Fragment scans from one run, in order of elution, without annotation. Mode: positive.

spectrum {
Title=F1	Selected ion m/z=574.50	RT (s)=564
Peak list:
571.2908  16,
570.2941  32,
569.2981  100,
567.2725  15,
563.3433  7,
562.3520  10,
555.2961  6,
553.3276  7,
553.2299  8,
545.3229  13
}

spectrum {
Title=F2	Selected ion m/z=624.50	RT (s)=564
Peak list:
613.3135  44,
613.1741  19,
612.1833  51,
611.1838  80,
610.1860  100,
608.3894  23,
606.3680  24,
356.0722  22,
355.0693  74,
221.0842  20
}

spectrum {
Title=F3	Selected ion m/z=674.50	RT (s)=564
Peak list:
672.3206  34,
671.3301  90,
657.3278  58,
652.4033  100,
651.3922  34,
650.3939  60,
431.0875  47,
430.0868  41,
429.0914  73,
355.0723  46
}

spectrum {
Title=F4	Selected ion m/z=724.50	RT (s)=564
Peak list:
721.1279  29,
717.3555  100,
716.2935  35,
715.3522  53,
713.3462  52,
701.3718  52,
372.6687  32,
336.6888  26,
114.8969  42,
112.8936  33
}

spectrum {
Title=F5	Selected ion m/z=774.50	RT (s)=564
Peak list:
764.2763  23,
762.2367  20,
760.2204  100,
759.2338  83,
758.2227  69,
614.4771  21,
503.1138  20,
429.0930  27,
336.6873  15,
282.0643  23
}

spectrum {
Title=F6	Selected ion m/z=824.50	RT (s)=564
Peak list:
819.4653  34,
817.3401  91,
812.8766  45,
812.4544  69,
812.3712  34,
806.3467  34,
768.3265  44,
699.3775  32,
686.3517  83,
112.8969  100
}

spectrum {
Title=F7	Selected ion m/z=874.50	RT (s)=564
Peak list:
872.5477  74,
866.2177  100,
862.4150  44,
844.4598  58,
701.5566  33,
666.4919  49,
562.4832  36,
542.5237  47,
486.5432  86,
112.8949  43
}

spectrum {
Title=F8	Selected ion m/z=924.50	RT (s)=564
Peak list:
922.0142  100,
916.5895  21,
907.2698  51,
842.2656  23,
814.3623  18,
786.2828  29,
710.3322  51,
708.3640  37,
638.4195  22,
634.4232  21
}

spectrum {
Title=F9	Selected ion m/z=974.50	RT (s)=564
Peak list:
970.2097  100,
968.4918  83,
964.4539  75,
962.1513  66,
930.1401  85,
712.3448  64,
710.3453  57,
708.3578  75,
692.3522  60,
634.4064  71
}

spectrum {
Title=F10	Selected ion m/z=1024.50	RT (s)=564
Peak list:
1022.7096  32,
1020.6060  40,
1018.5497  32,
1010.0626  96,
1006.0710  100,
1002.1064  100,
712.3266  64,
710.3576  74,
708.3361  33,
486.5588  33
}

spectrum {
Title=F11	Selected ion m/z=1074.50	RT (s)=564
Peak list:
1059.0270  36,
1054.0922  24,
1049.8368  36,
1010.1340  71,
992.1190  47,
946.1804  46,
916.1651  34,
864.2201  44,
114.8927  36,
112.8969  100
}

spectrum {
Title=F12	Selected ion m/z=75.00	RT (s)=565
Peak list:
73.0676  8,
70.0673  9,
69.0452  31,
60.0827  10,
60.0513  12,
59.0506  100,
56.0496  9,
53.0395  8,
53.0026  11,
52.0313  8
}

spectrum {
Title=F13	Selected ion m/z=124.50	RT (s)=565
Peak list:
122.0966  14,
118.0876  100,
114.0923  16,
79.0542  14,
73.0645  31,
72.0816  13,
65.0381  26,
59.0720  14,
59.0500  31,
58.0650  65
}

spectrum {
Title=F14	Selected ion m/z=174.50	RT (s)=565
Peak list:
163.0368  26,
159.0880  25,
149.0229  100,
135.0445  66,
133.0681  26,
105.0678  27,
91.0543  24,
81.0703  30,
73.0644  31,
59.0498  29
}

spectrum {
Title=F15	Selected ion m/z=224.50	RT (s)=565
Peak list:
220.1824  13,
217.1089  20,
207.1616  33,
205.1598  20,
173.0831  14,
155.0703  9,
149.0247  20,
131.1078  35,
73.0657  100,
59.0496  12
}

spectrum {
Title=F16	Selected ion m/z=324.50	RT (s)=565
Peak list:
320.1922  36,
317.1220  87,
313.2791  100,
309.2568  53,
305.2287  39,
251.1584  40,
199.1677  78,
197.9267  49,
112.8969  60,
98.9832  57
}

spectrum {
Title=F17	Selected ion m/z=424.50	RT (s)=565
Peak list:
419.2222  64,
409.1945  100,
341.0166  89,
295.1064  64,
281.0542  66,
221.0851  83,
185.1160  64,
149.0228  93,
147.0642  62,
133.0842  75
}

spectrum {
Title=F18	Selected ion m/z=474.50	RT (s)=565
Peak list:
447.1165  24,
446.1158  30,
445.1157  100,
430.0950  20,
429.0876  56,
369.1233  23,
342.0212  20,
341.0161  66,
221.0829  28,
147.0651  20
}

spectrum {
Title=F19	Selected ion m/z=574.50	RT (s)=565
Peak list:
571.2932  25,
570.2941  33,
569.2943  100,
567.2715  10,
562.3434  20,
555.2675  7,
553.2694  12,
551.2294  8,
546.3168  7,
545.3204  21
}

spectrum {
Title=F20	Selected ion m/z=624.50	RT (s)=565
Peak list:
613.3180  37,
613.1841  17,
612.1823  57,
611.1848  47,
610.1816  100,
608.3805  30,
606.3704  28,
356.0692  25,
355.0699  71,
281.0528  18
}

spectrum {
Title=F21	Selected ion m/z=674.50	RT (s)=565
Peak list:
672.3231  39,
671.3253  100,
657.3291  38,
655.3273  35,
653.4136  34,
652.4089  52,
651.4001  29,
429.0876  46,
355.0702  30,
341.0169  32
}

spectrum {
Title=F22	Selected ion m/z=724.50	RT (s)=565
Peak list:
722.4146  60,
721.4305  97,
719.3582  42,
718.3722  100,
717.3665  67,
708.3585  54,
706.3871  48,
705.4191  78,
486.5291  47,
334.6967  52
}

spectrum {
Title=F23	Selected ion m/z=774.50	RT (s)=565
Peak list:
763.7560  25,
763.2052  21,
762.7619  21,
760.7625  32,
760.2153  40,
759.2305  53,
758.2217  100,
754.7262  22,
753.7482  23,
752.7487  35
}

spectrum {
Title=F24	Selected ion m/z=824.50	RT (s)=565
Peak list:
822.4846  48,
817.3609  56,
814.4000  40,
805.4272  40,
787.6841  70,
524.5305  35,
470.5681  73,
357.0639  34,
355.0814  100,
112.8960  90
}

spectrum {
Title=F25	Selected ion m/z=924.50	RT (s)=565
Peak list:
922.0153  100,
907.2542  39,
906.2500  48,
786.2764  49,
784.2883  45,
708.3709  58,
706.3414  58,
692.3835  65,
634.4102  37,
632.4403  46
}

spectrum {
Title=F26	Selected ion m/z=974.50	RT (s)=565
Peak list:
934.1370  100,
920.1840  76,
860.2075  59,
846.2384  66,
822.3104  65,
710.3566  54,
708.3591  53,
706.3623  47,
616.4456  56,
112.8955  56
}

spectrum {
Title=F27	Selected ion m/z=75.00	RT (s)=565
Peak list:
73.0648  9,
70.0636  13,
69.0455  20,
65.0377  15,
61.0334  17,
60.0794  15,
60.0492  17,
59.0535  100,
58.0295  15,
53.0026  14
}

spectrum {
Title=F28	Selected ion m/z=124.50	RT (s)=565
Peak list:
121.0277  20,
119.0857  16,
118.0850  100,
108.0805  16,
91.0530  16,
73.0646  32,
65.0380  19,
59.0732  14,
59.0490  30,
58.0650  68
}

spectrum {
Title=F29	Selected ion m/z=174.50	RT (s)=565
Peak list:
163.1246  32,
163.0396  42,
149.0221  100,
135.0999  41,
135.0432  49,
133.0645  27,
119.0841  34,
115.0542  26,
73.0642  39,
59.0483  34
}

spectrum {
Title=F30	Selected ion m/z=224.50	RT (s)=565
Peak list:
220.1846  7,
217.1092  22,
207.1605  33,
205.1587  26,
173.0824  8,
155.0722  11,
149.0247  24,
131.1073  25,
73.0658  100,
59.0504  9
}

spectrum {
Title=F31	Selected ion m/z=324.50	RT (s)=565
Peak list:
321.1330  48,
319.1245  51,
317.1202  100,
307.2493  55,
301.1394  79,
199.1701  83,
174.9937  50,
133.0862  55,
112.8961  49,
111.1158  50
}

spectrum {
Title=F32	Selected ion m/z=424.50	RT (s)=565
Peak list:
415.2605  59,
407.1848  45,
402.2513  43,
401.1590  38,
341.0209  44,
281.0545  49,
207.0324  49,
185.1183  100,
133.0859  52,
112.8950  47
}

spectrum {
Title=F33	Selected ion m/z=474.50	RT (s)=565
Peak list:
459.1713  33,
446.1181  59,
445.1203  100,
429.0901  60,
342.0194  37,
341.0187  97,
281.0539  33,
221.0860  35,
207.0322  30,
147.0666  36
}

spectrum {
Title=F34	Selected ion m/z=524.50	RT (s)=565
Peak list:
509.2436  22,
504.3293  20,
503.1053  28,
487.3122  38,
415.0399  28,
283.0482  21,
282.0529  33,
281.0513  100,
147.0675  23,
133.0866  30
}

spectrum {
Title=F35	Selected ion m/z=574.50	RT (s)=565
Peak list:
571.2896  17,
570.2943  34,
569.2928  100,
562.3481  15,
553.3261  7,
553.2274  6,
546.3286  7,
545.3202  14,
525.2780  5,
221.0863  5
}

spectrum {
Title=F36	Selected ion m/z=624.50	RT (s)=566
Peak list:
615.3002  18,
614.3273  18,
613.3204  62,
612.1840  31,
611.1870  55,
610.1819  100,
608.3846  21,
356.0692  24,
355.0668  49,
281.0511  16
}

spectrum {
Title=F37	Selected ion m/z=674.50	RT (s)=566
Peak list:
672.3074  44,
671.3257  65,
657.3603  41,
657.2867  51,
652.4138  51,
430.0894  57,
429.0836  100,
355.0685  71,
342.0180  41,
341.0178  100
}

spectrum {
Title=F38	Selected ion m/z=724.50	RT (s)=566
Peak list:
718.3566  60,
717.3542  100,
715.4509  35,
705.3808  30,
702.3493  22,
701.3707  27,
632.4166  21,
336.6853  26,
334.7007  29,
329.1648  25
}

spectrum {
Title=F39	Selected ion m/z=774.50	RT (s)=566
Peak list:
768.4621  54,
761.2618  47,
760.2341  66,
759.2144  59,
758.2451  48,
708.3382  58,
355.0715  49,
341.0128  44,
281.0556  100,
112.8941  40
}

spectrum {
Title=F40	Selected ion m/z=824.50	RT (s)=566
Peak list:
821.3917  97,
819.4294  64,
818.6534  46,
805.3530  100,
802.3819  54,
628.6139  48,
488.5546  43,
355.0804  43,
336.6918  59,
112.8946  55
}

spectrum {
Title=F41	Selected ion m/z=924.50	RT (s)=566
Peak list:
922.0038  100,
921.4611  31,
911.6529  31,
712.3771  33,
708.3389  35,
692.3517  29,
690.3669  39,
636.4030  35,
634.4154  34,
618.4470  31
}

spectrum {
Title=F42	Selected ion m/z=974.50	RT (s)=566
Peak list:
970.0621  89,
968.2287  100,
956.1902  83,
860.2181  73,
844.2278  94,
790.2537  76,
712.3506  96,
706.3718  91,
694.3806  85,
692.3783  85
}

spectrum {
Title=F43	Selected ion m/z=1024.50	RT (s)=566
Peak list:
1012.1241  75,
1008.2010  25,
1008.0886  50,
1006.0900  100,
1004.0875  97,
956.1990  24,
788.3026  28,
708.3602  45,
634.4192  27,
564.4905  33
}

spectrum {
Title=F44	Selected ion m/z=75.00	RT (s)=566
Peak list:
72.0432  12,
70.0639  25,
69.0437  43,
65.0346  6,
60.0807  14,
60.0451  11,
59.0513  100,
58.0335  7,
53.0394  5,
53.0020  22
}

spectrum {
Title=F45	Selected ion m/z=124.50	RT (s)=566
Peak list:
122.0902  24,
121.0300  19,
118.0854  100,
93.0582  17,
91.0536  20,
73.0645  41,
65.0375  26,
59.0712  17,
59.0486  38,
58.0645  69
}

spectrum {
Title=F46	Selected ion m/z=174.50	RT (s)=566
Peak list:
164.1401  30,
163.0394  45,
151.1117  33,
149.0244  100,
135.1019  51,
135.0454  72,
93.0644  30,
84.9596  29,
73.0642  43,
59.0490  30
}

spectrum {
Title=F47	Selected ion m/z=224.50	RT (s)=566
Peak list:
220.1823  9,
217.1083  18,
207.1591  36,
205.1599  22,
165.0552  8,
149.0237  26,
131.1076  28,
73.0657  100,
69.0710  7,
59.0496  12
}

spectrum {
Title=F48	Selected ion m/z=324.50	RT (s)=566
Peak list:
321.1318  91,
317.1143  100,
311.1385  55,
309.1384  51,
295.2115  52,
283.1835  49,
269.1200  46,
197.9301  45,
114.8900  46,
112.8957  93
}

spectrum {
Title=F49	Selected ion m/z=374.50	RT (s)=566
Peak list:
371.1014  60,
369.3265  21,
367.2039  20,
358.0695  20,
357.0670  19,
356.0703  46,
355.0698  100,
267.9957  27,
266.9991  70,
149.0226  82
}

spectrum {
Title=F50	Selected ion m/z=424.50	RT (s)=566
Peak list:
419.1726  85,
415.2562  66,
409.2710  75,
409.1786  100,
395.2144  56,
341.0205  75,
295.1028  58,
221.0871  74,
149.0238  95,
112.8970  68
}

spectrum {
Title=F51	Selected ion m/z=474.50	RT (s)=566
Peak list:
447.1180  30,
446.1258  38,
445.1223  96,
430.0883  27,
429.0903  65,
369.1265  26,
342.0223  31,
341.0204  100,
221.0868  36,
147.0686  27
}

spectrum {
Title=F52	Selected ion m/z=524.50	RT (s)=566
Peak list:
519.1385  29,
504.1111  24,
503.1055  35,
502.3221  26,
487.3137  37,
415.0353  24,
282.0509  33,
281.0518  100,
221.0831  23,
133.0869  21
}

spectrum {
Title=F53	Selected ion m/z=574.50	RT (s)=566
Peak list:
571.2991  14,
570.2917  32,
569.2938  100,
567.2707  8,
563.3551  10,
562.3460  10,
553.2327  6,
551.2224  6,
545.3214  15,
133.0862  6
}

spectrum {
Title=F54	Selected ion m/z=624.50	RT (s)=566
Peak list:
613.3208  48,
613.1783  25,
612.1740  65,
611.1802  66,
610.1821  100,
608.3772  20,
356.0671  29,
355.0672  59,
281.0478  19,
221.0823  16
}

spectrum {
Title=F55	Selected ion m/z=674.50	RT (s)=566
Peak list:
672.3289  29,
671.3297  100,
657.3318  40,
653.4053  25,
652.4198  76,
651.4131  48,
650.3988  38,
429.0907  47,
355.0701  30,
341.0200  41
}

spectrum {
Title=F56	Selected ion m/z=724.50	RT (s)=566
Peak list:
720.4077  47,
719.3770  53,
717.3730  58,
716.3380  82,
715.3527  100,
709.4117  55,
708.3998  37,
706.3981  47,
705.3717  42,
701.3824  44
}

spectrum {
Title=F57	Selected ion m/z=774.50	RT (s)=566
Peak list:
771.3421  79,
762.2264  29,
761.3295  31,
761.2330  35,
760.2198  100,
759.2288  78,
758.2322  98,
616.4534  31,
503.1053  28,
281.0520  31
}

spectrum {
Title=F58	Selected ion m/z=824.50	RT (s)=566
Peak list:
821.3708  40,
812.4904  100,
810.4467  40,
692.3539  32,
685.3644  37,
488.5455  54,
468.5726  46,
467.6533  30,
355.0692  50,
112.8957  81
}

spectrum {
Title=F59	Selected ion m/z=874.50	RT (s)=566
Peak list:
872.4734  100,
868.4759  55,
696.3723  55,
652.4749  47,
645.5783  59,
634.4298  44,
630.4421  47,
562.4829  50,
560.4990  91,
486.5572  80
}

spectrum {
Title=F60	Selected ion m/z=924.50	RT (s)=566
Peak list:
922.0099  100,
907.2592  71,
906.2751  43,
768.2869  34,
710.3865  49,
708.3717  53,
693.4144  33,
691.4080  43,
636.4263  30,
560.4945  31
}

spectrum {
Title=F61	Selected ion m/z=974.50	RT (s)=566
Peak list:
934.1251  84,
928.1650  59,
914.1835  100,
858.2170  57,
856.2250  64,
712.3488  51,
710.3356  66,
708.3524  66,
694.3588  47,
692.3775  72
}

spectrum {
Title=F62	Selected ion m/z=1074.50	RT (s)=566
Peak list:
1070.7838  100,
1070.3309  56,
1063.7156  44,
1060.0155  44,
1053.1846  44,
1009.7662  86,
992.1351  86,
990.1121  81,
785.4934  76,
112.8935  53
}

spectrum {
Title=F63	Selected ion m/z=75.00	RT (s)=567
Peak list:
70.0640  9,
69.0446  31,
65.0367  8,
61.0305  9,
60.0815  17,
60.0460  11,
59.0504  100,
58.0285  20,
53.0382  11,
52.9998  15
}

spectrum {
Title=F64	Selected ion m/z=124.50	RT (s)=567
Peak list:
122.0968  26,
121.0287  15,
118.0855  100,
108.0780  18,
91.0546  23,
77.0378  15,
73.0638  29,
65.0380  27,
59.0485  26,
58.0645  68
}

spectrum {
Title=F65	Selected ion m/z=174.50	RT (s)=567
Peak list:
163.1286  22,
163.0404  45,
153.1281  20,
149.0246  100,
135.1036  27,
135.0474  54,
91.0555  24,
77.0406  22,
73.0656  31,
59.0494  23
}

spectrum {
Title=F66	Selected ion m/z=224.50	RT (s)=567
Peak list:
220.1811  11,
217.1078  28,
207.1597  45,
205.1595  25,
173.0817  10,
165.0535  14,
159.0664  9,
149.0234  28,
131.1075  38,
73.0646  100
}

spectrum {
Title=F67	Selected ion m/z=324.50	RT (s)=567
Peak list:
319.1720  36,
317.1122  100,
297.1601  34,
199.1689  47,
174.9895  33,
114.8892  36,
112.8947  57,
98.9834  40,
69.0695  40,
59.0584  66
}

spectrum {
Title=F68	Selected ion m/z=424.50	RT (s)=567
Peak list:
421.1780  47,
409.1828  100,
341.0246  66,
295.1043  41,
221.0887  53,
207.0324  45,
185.1187  44,
133.0846  52,
114.8936  46,
112.8949  53
}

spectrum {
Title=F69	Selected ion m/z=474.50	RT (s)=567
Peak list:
458.3035  28,
447.1196  29,
446.1186  34,
445.1191  100,
429.0847  81,
369.1231  28,
342.0181  33,
341.0160  82,
221.0830  29,
147.0651  32
}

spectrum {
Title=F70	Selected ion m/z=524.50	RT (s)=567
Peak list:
519.1363  40,
509.2162  31,
503.1057  46,
502.3071  34,
501.2815  22,
487.3062  35,
282.0500  27,
281.0495  100,
147.0646  22,
133.0852  29
}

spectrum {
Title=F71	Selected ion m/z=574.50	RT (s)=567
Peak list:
571.2927  14,
570.2902  36,
569.2904  100,
562.3442  9,
555.2872  9,
554.2544  7,
553.3143  7,
553.2341  13,
545.3176  13,
133.0858  11
}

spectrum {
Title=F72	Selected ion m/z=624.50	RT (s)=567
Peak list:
614.3265  15,
613.3211  46,
613.1891  17,
612.1823  34,
611.1823  50,
610.1862  100,
606.3646  14,
357.0704  15,
356.0668  18,
355.0699  44
}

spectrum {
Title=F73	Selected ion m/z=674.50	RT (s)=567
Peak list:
672.3185  67,
671.3226  83,
663.3685  55,
657.3369  62,
653.4070  53,
652.4036  100,
650.3989  80,
430.0914  86,
429.0905  95,
221.0880  52
}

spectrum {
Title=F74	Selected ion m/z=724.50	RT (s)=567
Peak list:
722.4464  57,
717.3613  78,
716.3657  43,
715.3550  100,
712.3111  57,
710.3943  55,
708.3598  36,
705.1450  30,
701.3423  63,
336.6947  47
}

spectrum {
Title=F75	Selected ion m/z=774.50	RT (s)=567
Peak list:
768.4108  37,
762.2253  77,
761.2849  28,
760.2144  84,
759.2032  41,
758.2176  100,
504.1004  33,
503.1123  33,
429.0647  32,
281.0492  42
}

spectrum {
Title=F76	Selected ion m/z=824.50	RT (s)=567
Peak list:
822.4478  45,
816.4103  45,
812.4742  100,
810.4788  100,
801.3595  44,
672.3752  51,
622.6473  49,
484.5736  51,
340.6865  72,
112.8952  46
}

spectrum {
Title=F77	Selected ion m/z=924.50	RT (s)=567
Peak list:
922.0146  100,
920.3209  30,
786.2820  51,
784.2732  31,
780.2999  29,
768.3017  36,
710.3710  61,
708.3557  73,
694.3726  66,
636.4216  40
}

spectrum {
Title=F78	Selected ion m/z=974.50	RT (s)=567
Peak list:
930.1644  70,
918.1694  48,
904.1588  82,
878.2767  51,
860.1871  100,
858.2311  46,
830.3239  59,
714.3328  46,
710.3488  55,
708.3702  48
}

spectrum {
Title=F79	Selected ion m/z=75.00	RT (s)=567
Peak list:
72.0804  12,
70.0662  6,
69.0428  36,
61.0301  8,
60.0793  13,
59.0486  100,
58.0638  8,
55.0538  8,
53.0383  9,
53.0017  16
}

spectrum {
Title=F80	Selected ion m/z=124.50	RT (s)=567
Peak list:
122.0972  19,
121.0293  14,
118.0861  100,
114.0937  13,
91.0548  18,
73.0654  31,
72.0822  13,
59.0728  18,
59.0500  29,
58.0659  59
}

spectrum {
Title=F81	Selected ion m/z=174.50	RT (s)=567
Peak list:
163.0415  34,
151.1100  31,
149.0236  100,
135.1028  36,
135.0438  77,
133.0648  44,
107.0824  31,
84.9589  33,
73.0637  55,
59.0494  31
}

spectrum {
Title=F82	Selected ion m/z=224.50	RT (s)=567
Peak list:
220.1808  10,
217.1094  17,
207.1589  34,
205.1577  22,
165.0562  8,
159.0668  10,
149.0227  26,
131.1067  26,
73.0644  100,
59.0485  12
}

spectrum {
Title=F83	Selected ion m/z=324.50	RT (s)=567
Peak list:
321.1341  35,
319.1418  50,
317.1163  100,
313.2672  39,
303.1966  35,
288.1944  34,
283.1727  51,
199.1717  34,
197.9280  37,
112.8947  39
}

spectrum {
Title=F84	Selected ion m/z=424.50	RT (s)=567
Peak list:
409.1872  76,
341.0208  53,
315.2473  57,
295.1039  90,
221.0839  53,
207.0288  56,
185.1178  100,
149.0218  80,
133.0865  64,
112.8948  78
}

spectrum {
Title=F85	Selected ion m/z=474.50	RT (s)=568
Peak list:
446.1159  39,
445.1155  85,
431.0841  28,
429.0871  69,
369.1189  27,
342.0184  34,
341.0170  100,
221.0829  32,
207.0296  29,
147.0654  31
}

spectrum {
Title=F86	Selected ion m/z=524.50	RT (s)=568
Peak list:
519.1412  29,
509.2221  24,
504.1065  25,
503.1054  39,
487.3173  25,
415.0371  26,
283.0489  31,
282.0525  37,
281.0504  100,
221.0841  27
}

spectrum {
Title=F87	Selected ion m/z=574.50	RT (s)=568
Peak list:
571.2974  20,
570.2961  28,
569.3000  100,
564.3622  9,
562.3412  34,
554.2430  9,
553.2591  11,
546.3202  10,
545.3185  27,
511.3107  8
}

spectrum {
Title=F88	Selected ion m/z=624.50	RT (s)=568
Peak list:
614.3167  31,
613.3241  88,
612.1851  48,
611.1898  60,
610.1846  100,
606.3688  21,
357.0655  26,
356.0716  42,
355.0722  85,
221.0856  27
}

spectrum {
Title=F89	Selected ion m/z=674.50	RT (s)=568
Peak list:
672.4164  74,
672.3291  44,
671.3218  97,
664.3687  51,
657.3375  100,
652.4274  94,
431.0991  57,
430.0898  73,
429.0910  86,
341.0215  57
}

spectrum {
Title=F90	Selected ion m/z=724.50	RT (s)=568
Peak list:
722.4113  31,
721.3716  47,
717.3570  100,
716.3423  34,
715.3434  63,
713.3024  49,
710.4210  40,
708.4036  55,
702.3434  36,
701.3715  65
}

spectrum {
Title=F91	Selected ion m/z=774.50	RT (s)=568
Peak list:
771.3920  12,
761.2141  53,
760.3664  24,
760.2334  39,
759.2162  62,
758.2108  100,
653.4174  11,
503.1011  15,
281.0456  12,
112.8945  15
}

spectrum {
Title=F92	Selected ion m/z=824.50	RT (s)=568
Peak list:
821.3486  42,
819.3896  83,
805.4331  100,
804.2999  36,
803.3989  45,
801.2907  36,
607.6981  71,
571.6349  46,
415.0374  49,
355.0622  46
}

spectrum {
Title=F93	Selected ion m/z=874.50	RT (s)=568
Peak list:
866.2776  40,
856.2518  46,
714.3523  39,
670.4885  100,
666.4985  35,
645.5748  40,
620.4423  39,
560.4930  53,
486.5522  42,
112.8982  51
}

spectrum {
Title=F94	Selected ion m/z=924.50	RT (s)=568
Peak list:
922.0175  100,
916.5983  29,
908.2556  31,
907.2593  20,
906.2858  39,
844.2871  39,
766.2922  24,
706.3689  31,
636.4203  21,
634.4211  38
}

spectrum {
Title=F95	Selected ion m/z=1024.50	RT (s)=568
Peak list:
1014.0938  28,
1010.1024  100,
1008.0314  28,
1006.0853  40,
1003.1409  28,
1002.2555  28,
784.2914  40,
710.3946  38,
634.3926  43,
112.8954  29
}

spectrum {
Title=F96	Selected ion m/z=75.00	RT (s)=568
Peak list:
72.0802  9,
72.0460  8,
70.0651  6,
69.0453  33,
67.0555  6,
60.0804  5,
59.0506  100,
58.0661  10,
53.0387  16,
53.0030  9
}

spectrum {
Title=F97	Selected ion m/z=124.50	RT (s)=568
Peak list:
122.0969  19,
118.0868  100,
114.0908  15,
81.0655  15,
77.0398  14,
73.0653  38,
65.0381  21,
59.0726  16,
59.0499  34,
58.0651  66
}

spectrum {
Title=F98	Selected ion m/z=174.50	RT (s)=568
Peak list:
171.1041  23,
163.1211  40,
163.0372  41,
149.0230  100,
135.0982  33,
135.0430  44,
132.0808  23,
115.0535  24,
91.0517  39,
73.0636  42
}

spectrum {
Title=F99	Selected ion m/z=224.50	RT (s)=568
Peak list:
217.1096  19,
207.1591  44,
205.1569  38,
173.0802  14,
165.0529  19,
159.0657  10,
149.0234  40,
131.1070  33,
73.0638  100,
59.0487  13
}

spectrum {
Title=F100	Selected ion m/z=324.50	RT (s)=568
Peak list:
321.1299  58,
317.1171  100,
309.1794  52,
307.2476  77,
301.1543  78,
199.1710  61,
197.9293  54,
133.0899  59,
112.8956  98,
98.9842  73
}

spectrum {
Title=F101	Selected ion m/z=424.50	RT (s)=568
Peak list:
421.1834  53,
416.2532  62,
409.1813  100,
341.0208  65,
281.0494  59,
221.0824  79,
185.1204  56,
149.0234  78,
133.0865  61,
112.8946  95
}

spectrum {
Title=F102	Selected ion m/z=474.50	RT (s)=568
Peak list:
447.1096  38,
446.1211  54,
445.1188  93,
430.0924  29,
429.0937  73,
369.1187  29,
342.0183  31,
341.0202  100,
221.0835  47,
147.0666  32
}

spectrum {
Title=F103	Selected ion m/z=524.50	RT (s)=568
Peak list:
519.1422  28,
505.1108  26,
504.1123  23,
503.1020  45,
487.3177  29,
415.0432  25,
282.0538  29,
281.0521  100,
221.0868  22,
133.0859  27
}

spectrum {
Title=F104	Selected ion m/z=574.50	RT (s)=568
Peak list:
571.3008  17,
570.3029  38,
569.2957  100,
567.2653  15,
562.3481  24,
553.3026  12,
553.2417  13,
545.3177  18,
133.0857  8,
112.8948  7
}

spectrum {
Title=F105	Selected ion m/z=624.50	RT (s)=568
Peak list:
620.3559  17,
613.3108  46,
612.1804  52,
611.1852  55,
610.1818  100,
606.3636  21,
589.3460  18,
356.0732  24,
355.0727  54,
221.0839  19
}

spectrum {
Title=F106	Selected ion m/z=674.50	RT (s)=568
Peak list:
672.4166  47,
671.3271  90,
664.3737  52,
655.3327  36,
653.4047  35,
652.4241  100,
650.4025  36,
599.3622  48,
429.0917  57,
341.0195  35
}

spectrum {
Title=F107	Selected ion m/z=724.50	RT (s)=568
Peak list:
722.3924  69,
718.3807  55,
717.3697  100,
716.4477  40,
715.3496  57,
713.3375  58,
710.4316  56,
703.3549  53,
702.2997  39,
701.3627  53
}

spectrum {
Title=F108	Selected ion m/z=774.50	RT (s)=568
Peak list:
762.2141  26,
761.2082  20,
760.2336  66,
759.2267  82,
758.2307  100,
752.4109  18,
738.4190  20,
708.3484  17,
281.0521  21,
112.8981  21
}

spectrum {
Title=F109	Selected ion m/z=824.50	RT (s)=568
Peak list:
820.2527  57,
819.3949  58,
818.2258  57,
805.3829  85,
786.5967  56,
694.3715  53,
626.6188  100,
482.5804  88,
356.0614  75,
112.8950  62
}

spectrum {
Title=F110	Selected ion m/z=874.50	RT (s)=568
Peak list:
872.3446  54,
868.4863  54,
858.4233  65,
687.4139  86,
666.4887  75,
636.4293  51,
634.4628  55,
594.5405  53,
560.4878  100,
484.5624  64
}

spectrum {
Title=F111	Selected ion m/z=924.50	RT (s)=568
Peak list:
922.3710  38,
922.0093  100,
916.5966  41,
906.2957  30,
784.2673  38,
770.2898  33,
710.3516  39,
708.3439  53,
692.3717  36,
636.4138  31
}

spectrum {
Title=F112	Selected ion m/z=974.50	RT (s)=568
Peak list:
970.1288  61,
964.2346  61,
952.4229  78,
918.1553  76,
916.1664  59,
860.2402  90,
710.3427  79,
708.3659  60,
690.3625  100,
638.3930  71
}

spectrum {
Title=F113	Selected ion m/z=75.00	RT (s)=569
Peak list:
73.0633  5,
72.0829  17,
72.0446  7,
69.0452  40,
60.0819  10,
60.0489  13,
59.0506  100,
53.0398  10,
53.0048  11,
51.0236  6
}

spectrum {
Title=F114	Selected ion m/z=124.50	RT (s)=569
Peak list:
121.0289  17,
119.0885  17,
118.0863  100,
115.0554  14,
108.0810  16,
73.0650  39,
72.0809  15,
65.0387  19,
59.0497  37,
58.0655  55
}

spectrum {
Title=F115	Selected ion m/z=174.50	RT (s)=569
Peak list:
170.0970  40,
163.0393  43,
157.0871  44,
149.0207  100,
135.1004  59,
135.0435  89,
105.0697  37,
91.0543  45,
73.0644  49,
59.0495  49
}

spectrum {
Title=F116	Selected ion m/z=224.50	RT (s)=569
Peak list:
220.1817  14,
217.1093  20,
207.1593  41,
205.1575  31,
165.0522  15,
159.0645  11,
149.0240  45,
131.1074  28,
73.0656  100,
59.0502  11
}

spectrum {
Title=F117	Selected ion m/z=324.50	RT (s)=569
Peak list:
317.1142  100,
311.1625  48,
309.2005  51,
287.2342  50,
269.2175  61,
225.1062  46,
199.1718  88,
197.9267  49,
112.8969  84,
111.1204  65
}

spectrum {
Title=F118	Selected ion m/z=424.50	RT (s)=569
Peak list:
414.2707  100,
409.2649  51,
407.1913  59,
403.2456  40,
341.0125  62,
295.0976  50,
283.1663  42,
221.0853  47,
207.0299  50,
112.8949  69
}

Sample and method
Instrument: TripleTOF 5600+
Run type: blank
Method: SWATH positive mode
Project: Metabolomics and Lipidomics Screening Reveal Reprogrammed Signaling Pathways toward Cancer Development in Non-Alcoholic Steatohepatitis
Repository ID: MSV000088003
